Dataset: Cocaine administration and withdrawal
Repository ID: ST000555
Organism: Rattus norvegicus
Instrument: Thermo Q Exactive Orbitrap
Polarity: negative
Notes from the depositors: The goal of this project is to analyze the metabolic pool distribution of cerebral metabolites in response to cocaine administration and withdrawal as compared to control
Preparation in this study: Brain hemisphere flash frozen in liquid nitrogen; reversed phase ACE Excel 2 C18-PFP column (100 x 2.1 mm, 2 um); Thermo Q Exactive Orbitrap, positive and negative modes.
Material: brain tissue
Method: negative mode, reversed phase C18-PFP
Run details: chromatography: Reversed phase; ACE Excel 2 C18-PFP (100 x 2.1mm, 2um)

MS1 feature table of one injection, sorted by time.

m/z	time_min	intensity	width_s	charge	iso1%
272.1	1.86	2.6e4	2	1	17
356.1	1.87	1.7e4	2	-	-
284.8	1.87	1.4e4	1	-	-
241.0	1.87	1.3e4	2	-	-
488.2	1.88	1.4e4	2	1	38
526.3	1.88	3.7e4	2	1	26
274.1	1.88	2.2e4	2	-	-
414.2	1.88	1.7e4	2	1	38
521.2	1.88	1.5e4	2	1	40
331.1	1.88	1.5e4	2	-	-
332.2	1.88	1.4e4	2	1	25
529.3	1.88	7.7e3	2	-	-
523.2	1.88	7.6e3	4	-	-
696.1	1.88	7.1e3	4	-	-
337.1	1.88	6.6e3	3	-	-
648.4	1.88	6.2e3	4	1	62
349.2	1.88	6.0e3	2	-	-
503.1	1.88	5.9e3	3	-	-
520.4	1.88	5.7e3	3	-	-
218.1	1.89	3.8e4	2	1	21
345.0	1.89	3.6e4	2	1	28
715.4	1.89	2.3e4	2	-	-
215.2	1.89	2.2e4	2	-	-
540.4	1.89	1.7e4	2	-	-
358.3	1.89	1.5e4	2	-	-
367.3	1.89	1.4e4	2	-	-
315.3	1.89	1.2e4	2	-	-
596.3	1.89	1.1e4	3	1	57
541.4	1.89	1.1e4	2	-	-
385.2	1.89	1.1e4	2	-	-
580.3	1.89	7.6e3	2	1	51
231.2	1.89	7.1e3	2	-	-
542.5	1.89	6.8e3	3	-	-
560.2	1.89	6.8e3	3	-	-
998.2	1.89	6.5e3	3	1	77
773.2	1.89	6.5e3	4	-	-
154.1	1.89	6.3e3	3	-	-
552.2	1.89	6.1e3	7	-	-
491.1	1.89	6.0e3	3	1	43
724.2	1.89	5.9e3	4	-	-
714.3	1.89	5.9e3	3	-	-
318.3	1.89	5.8e3	2	-	-
909.6	1.89	5.5e3	2	-	-
245.2	1.90	4.2e4	2	1	23
249.1	1.90	2.5e4	2	1	18
187.1	1.90	1.2e4	2	-	-
308.2	1.90	1.1e4	6	-	-
170.3	1.90	9.4e3	2	-	-
344.2	1.90	7.5e3	3	-	-
746.4	1.90	6.5e3	4	-	-
592.2	1.90	5.8e3	2	-	-
477.3	1.90	5.7e3	2	-	-
350.2	1.90	5.6e3	3	-	-
311.0	1.91	3.6e4	2	1	25
240.1	1.91	1.6e4	2	-	-
858.5	1.91	7.3e3	4	-	-
379.2	1.91	6.0e3	3	-	-
609.3	1.91	5.7e3	5	-	-
549.2	1.92	2.2e4	2	1	33
298.2	1.92	7.2e3	3	-	-
721.2	1.92	6.5e3	6	1	70
210.1	1.92	5.6e3	2	-	-
322.2	1.92	1.4e4	1	1	25
300.1	1.92	1.3e4	2	-	-
683.1	1.92	1.3e4	2	1	52
314.2	1.92	1.2e4	2	-	-
516.3	1.92	1.2e4	2	1	54
351.2	1.92	9.5e3	2	-	-
720.3	1.92	8.0e3	2	-	-
301.2	1.92	7.4e3	5	-	-
535.2	1.92	6.2e3	3	-	-
293.1	1.93	1.9e4	2	1	12
356.1	1.93	1.4e4	2	1	35
438.3	1.93	9.6e3	2	-	-
941.4	1.93	7.6e3	6	-	-
355.2	1.94	6.2e3	3	-	-
434.1	1.95	2.8e4	2	1	23
387.1	1.95	1.9e4	2	1	25
675.3	1.95	8.4e3	2	1	58
459.2	1.95	5.9e3	3	-	-
862.0	1.95	8.5e3	2	-	-
842.3	1.95	6.8e3	6	1	52
445.1	1.96	2.4e4	1	1	29
467.2	1.96	9.8e3	2	1	30
444.4	1.96	7.1e3	2	-	-
266.0	1.97	3.3e4	2	1	27
489.1	1.97	2.8e4	2	1	34
134.0	1.97	1.5e4	1	-	-
361.1	1.97	1.3e4	2	1	22
488.4	1.97	7.8e3	2	-	-
533.2	1.97	6.7e3	2	1	53
300.2	1.98	1.0e4	2	-	-
999.0	1.99	5.6e3	3	-	-
194.1	1.99	2.5e4	2	1	17
477.3	1.99	1.4e4	2	1	27
875.0	1.99	7.0e3	3	-	-
897.1	1.99	6.8e3	2	1	63
745.2	1.99	6.2e3	3	-	-
528.2	2.00	7.1e3	2	-	-
475.2	2.01	1.0e4	3	-	-
